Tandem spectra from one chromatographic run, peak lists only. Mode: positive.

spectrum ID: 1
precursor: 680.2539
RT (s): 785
1. 365.1342: 100.0
2. 337.1032: 45.4
3. 366.1373: 22.8
4. 338.1049: 7.4

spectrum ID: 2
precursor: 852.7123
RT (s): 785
1. 283.2609: 100.0
2. 284.2630: 27.3
3. 852.7184: 26.1
4. 849.6985: 13.0
5. 850.6989: 10.2
6. 565.4387: 6.7
7. 849.6247: 4.7
8. 694.6395: 4.5
9. 337.1006: 4.5
10. 239.2371: 4.3
11. 415.2426: 4.1

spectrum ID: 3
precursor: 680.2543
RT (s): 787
1. 365.1341: 100.0
2. 337.1021: 43.4
3. 366.1377: 21.1
4. 338.1073: 8.3

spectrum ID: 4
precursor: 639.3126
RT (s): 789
1. 325.1963: 100.0
2. 337.1033: 89.5
3. 353.2418: 33.3
4. 637.5201: 32.9
5. 311.2991: 15.3
6. 327.2034: 13.5
7. 226.9477: 13.4
8. 309.3338: 12.1
9. 326.2033: 12.0
10. 338.1072: 11.0
11. 228.9632: 10.6
12. 232.8985: 10.5
13. 177.0415: 10.4
14. 264.2590: 10.4
15. 636.5326: 9.8
16. 637.4714: 9.7
17. 637.1866: 9.5
18. 111.0834: 8.4
19. 313.2946: 8.4
20. 623.1644: 8.4
21. 377.2345: 8.1
22. 301.1736: 7.9
23. 105.0655: 7.3
24. 429.1447: 7.3
25. 221.1352: 7.2
26. 323.1638: 7.2
27. 220.9456: 7.1
28. 124.0800: 6.7
29. 193.1199: 6.5
30. 409.3145: 6.4
31. 366.1373: 6.3
32. 500.0775: 6.3
33. 352.8083: 6.2
34. 561.4489: 6.0
35. 329.2000: 5.9
36. 193.0925: 5.8

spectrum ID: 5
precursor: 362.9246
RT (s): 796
1. 105.0289: 100.0
2. 163.0695: 26.3
3. 106.0310: 10.8
4. 164.0746: 8.6
5. 226.9455: 7.3
6. 240.1516: 6.5
7. 226.0849: 6.3
8. 90.9713: 6.2
9. 149.0867: 5.8
10. 279.1488: 5.6
11. 238.0901: 5.0

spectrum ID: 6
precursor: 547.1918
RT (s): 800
1. 337.1029: 100.0
2. 338.1049: 20.6
3. 233.0761: 13.0
4. 337.0624: 4.0

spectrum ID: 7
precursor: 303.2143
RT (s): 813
1. 226.8901: 100.0
2. 188.8745: 23.2
3. 208.8804: 18.1
4. 172.8656: 16.7
5. 145.9534: 15.9
6. 215.8966: 15.7
7. 170.8655: 14.9
8. 197.8975: 12.2
9. 228.8946: 11.4
10. 190.8716: 11.1
11. 179.8785: 10.6
12. 224.8910: 10.5
13. 143.8588: 10.4
14. 264.9347: 10.2
15. 193.8588: 10.0
16. 105.0260: 9.8
17. 233.9067: 8.9
18. 274.9016: 8.8
19. 289.8972: 8.6
20. 245.8981: 8.3
21. 133.9850: 8.1
22. 285.1371: 7.8
23. 201.8558: 7.8
24. 241.9862: 7.8
25. 254.8807: 7.4
26. 256.9062: 7.3
27. 279.0942: 7.3
28. 197.9223: 7.1
29. 154.8898: 6.9
30. 286.1266: 6.9
31. 145.8978: 6.8
32. 187.8560: 6.8
33. 275.8311: 6.8
34. 125.0543: 6.7
35. 108.9577: 6.6
36. 233.0476: 6.4

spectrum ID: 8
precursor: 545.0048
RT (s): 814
1. 337.1022: 100.0
2. 233.0775: 17.1
3. 399.0740: 15.8
4. 417.0824: 11.8
5. 338.1134: 10.9
6. 267.0544: 5.6
7. 149.0574: 4.5
8. 371.0824: 4.5
9. 400.0753: 4.1

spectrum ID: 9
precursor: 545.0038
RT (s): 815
1. 337.1024: 100.0
2. 399.0729: 28.6
3. 338.1081: 25.0
4. 400.0775: 17.7
5. 285.0586: 13.2
6. 215.0203: 12.4
7. 149.0546: 11.5
8. 417.0814: 10.8
9. 233.0724: 7.4
10. 371.0814: 7.2
11. 160.9872: 6.9
12. 369.8199: 5.2
13. 357.7757: 4.7
14. 174.9007: 4.2
15. 500.3712: 4.1
16. 372.0759: 4.1

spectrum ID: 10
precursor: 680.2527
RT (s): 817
1. 365.1339: 100.0
2. 337.1027: 43.0
3. 366.1364: 23.3
4. 338.1059: 9.6

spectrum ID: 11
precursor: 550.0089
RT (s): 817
1. 337.1027: 100.0
2. 338.1094: 56.7
3. 233.0800: 10.2
4. 526.9790: 7.6
5. 133.9660: 7.5
6. 508.9913: 6.5
7. 115.9547: 6.0
8. 509.9803: 5.3
9. 509.4840: 4.8
10. 471.4753: 4.7
11. 436.7944: 4.5
12. 367.4426: 4.5
13. 518.5008: 4.4
14. 470.9822: 4.2

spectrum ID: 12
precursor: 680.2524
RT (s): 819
1. 365.1346: 100.0
2. 337.1024: 56.0
3. 366.1363: 23.2
4. 338.1072: 12.4

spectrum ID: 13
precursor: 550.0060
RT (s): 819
1. 337.1033: 100.0
2. 338.1079: 41.5
3. 233.0748: 27.6
4. 133.9656: 16.0
5. 526.9986: 13.7
6. 339.1126: 9.6
7. 431.4966: 9.4
8. 234.0773: 8.8
9. 115.9582: 7.5
10. 512.7228: 7.0
11. 508.9795: 6.6
12. 538.9898: 5.3
13. 435.1797: 5.2
14. 131.9712: 4.9
15. 365.1335: 4.9
16. 473.3309: 4.5
17. 202.9532: 4.4
18. 480.2366: 4.4
19. 346.3701: 4.4
20. 504.7343: 4.4
21. 371.9510: 4.3
22. 432.7968: 4.3
23. 399.0764: 4.2
24. 469.7557: 4.2
25. 166.9443: 4.2
26. 477.7851: 4.1
27. 265.0105: 4.0
28. 470.9833: 4.0
29. 541.1341: 4.0

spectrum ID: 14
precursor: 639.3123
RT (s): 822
1. 325.1963: 100.0
2. 337.1038: 31.4
3. 599.4235: 10.5
4. 150.0607: 9.6
5. 338.1022: 9.0
6. 616.9286: 8.5
7. 400.9354: 7.7
8. 563.8260: 7.6
9. 608.2975: 7.5
10. 327.1959: 7.2
11. 558.2991: 6.7
12. 562.7048: 6.3
13. 149.0576: 6.2
14. 324.9489: 5.4
15. 542.7863: 5.4
16. 347.0781: 5.1
17. 466.9857: 5.1
18. 339.0719: 5.0

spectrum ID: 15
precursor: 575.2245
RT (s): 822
1. 337.1043: 100.0
2. 261.1044: 37.1
3. 365.1334: 32.8
4. 338.1091: 22.9
5. 366.1409: 15.7
6. 163.0728: 8.3
7. 400.1122: 8.0
8. 510.3680: 7.3
9. 446.1503: 6.0
10. 460.7063: 6.0
11. 272.9500: 6.0
12. 233.0607: 5.9
13. 265.2291: 5.5
14. 345.9761: 5.5
15. 230.0993: 5.3
16. 105.0415: 5.0
17. 263.0835: 5.0
18. 262.1132: 4.9
19. 464.8099: 4.9
20. 186.9622: 4.6
21. 493.1476: 4.4
22. 126.0313: 4.1
23. 399.8197: 4.1

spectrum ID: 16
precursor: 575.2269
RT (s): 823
1. 337.1018: 100.0
2. 365.1358: 48.1
3. 261.1099: 17.7
4. 366.1400: 12.9
5. 338.1054: 10.1
6. 367.1338: 7.6
7. 149.0600: 7.2
8. 411.0728: 6.4
9. 450.9231: 6.2
10. 428.1222: 6.1
11. 330.8143: 5.9
12. 474.1170: 5.4
13. 480.1361: 5.1
14. 446.8159: 4.9
15. 440.2456: 4.8
16. 216.8750: 4.8
17. 427.1080: 4.7
18. 452.8831: 4.7
19. 149.0455: 4.5
20. 149.9313: 4.5
21. 371.8872: 4.5
22. 411.1375: 4.5
23. 97.9818: 4.3
24. 259.0878: 4.3

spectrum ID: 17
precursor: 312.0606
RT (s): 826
1. 149.0558: 100.0
2. 105.0292: 95.1
3. 106.0297: 10.3
4. 149.0265: 6.0
5. 178.9621: 5.9
6. 176.9305: 5.3
7. 299.1121: 5.0
8. 172.9886: 4.8
9. 257.1338: 4.5
10. 90.9438: 4.4
11. 183.9951: 4.4
12. 146.9724: 4.3
13. 229.9255: 4.3
14. 149.9840: 4.1
15. 196.9422: 4.1

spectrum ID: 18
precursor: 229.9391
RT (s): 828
1. 105.0293: 100.0
2. 149.0573: 47.0
3. 106.0312: 36.3
4. 77.0353: 17.6
5. 113.9585: 16.8
6. 197.0063: 11.8
7. 161.0675: 11.5
8. 190.9941: 10.1
9. 150.0630: 9.8
10. 188.9198: 9.6
11. 207.9868: 9.6
12. 148.0790: 9.4
13. 124.0825: 9.1
14. 198.0159: 8.9
15. 156.8985: 8.8
16. 151.0023: 8.7
17. 219.9367: 8.6
18. 215.0355: 8.5
19. 160.9918: 8.0
20. 196.9080: 7.7
21. 127.0017: 7.6
22. 138.0728: 7.6
23. 156.9912: 7.4
24. 167.9472: 7.2
25. 115.9656: 7.1
26. 147.9796: 6.7
27. 194.8526: 6.5
28. 157.8875: 6.4
29. 208.9225: 5.7
30. 131.9694: 5.6
31. 149.9782: 5.5
32. 216.9185: 5.5

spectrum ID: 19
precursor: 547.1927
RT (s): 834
1. 337.1022: 100.0
2. 338.1101: 23.2
3. 233.0732: 10.2

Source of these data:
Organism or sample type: Homo sapiens
Instrument: maXis
Study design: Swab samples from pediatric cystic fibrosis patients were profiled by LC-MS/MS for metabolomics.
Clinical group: pediatric cystic fibrosis
Method: maXis LC-MS/MS
Data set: Pediatric CF samples
